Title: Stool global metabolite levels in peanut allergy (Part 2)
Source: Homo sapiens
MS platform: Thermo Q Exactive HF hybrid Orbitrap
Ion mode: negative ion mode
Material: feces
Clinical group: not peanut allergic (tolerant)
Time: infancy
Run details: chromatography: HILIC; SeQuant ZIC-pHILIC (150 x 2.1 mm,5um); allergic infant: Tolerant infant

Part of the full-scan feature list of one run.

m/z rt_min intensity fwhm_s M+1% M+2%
222.885 27.61 2.1e5 37 - -
282.888 27.61 2.0e5 36 - -
294.826 27.61 2.0e5 21 - -
420.800 27.61 1.9e5 28 - -
376.771 27.61 1.6e5 22 - -
74.967 27.61 1.5e5 9 - -
430.739 27.61 1.3e5 20 - -
121.029 27.61 1.3e5 10 - -
256.870 27.61 9.4e4 20 - -
161.944 27.61 8.9e4 20 - -
117.954 27.61 8.4e4 10 - -
638.685 27.61 7.8e4 14 - -
500.772 27.61 7.6e4 22 - -
282.867 27.61 7.1e4 20 - -
476.727 27.61 7.1e4 20 - -
432.738 27.61 7.1e4 18 - -
612.642 27.61 6.3e4 15 - -
129.055 27.61 6.1e4 8 - -
320.822 27.61 5.9e4 9 - -
244.893 27.61 5.5e4 28 - -
115.039 27.61 4.4e4 13 - -
129.091 27.61 4.1e4 6 - -
698.687 27.61 4.0e4 10 - -
536.730 27.63 2.4e5 23 - -
474.729 27.63 1.5e5 24 - -
159.965 27.63 1.4e5 26 26 -
636.687 27.63 1.2e5 22 - -
512.685 27.63 1.1e5 23 - -
244.931 27.63 8.5e4 43 - -
598.730 27.63 8.5e4 22 - -
244.911 27.63 8.4e4 24 - -
422.798 27.63 7.8e4 13 - -
458.756 27.63 7.5e4 16 - -
171.138 27.63 7.1e4 68 - -
674.642 27.63 5.9e4 21 - -
95.979 27.63 5.5e4 6 - -
194.949 27.63 5.4e4 5 - -
294.851 27.63 4.8e4 14 - -
482.800 27.63 4.0e4 6 - -
198.854 27.65 1.2e5 19 - -
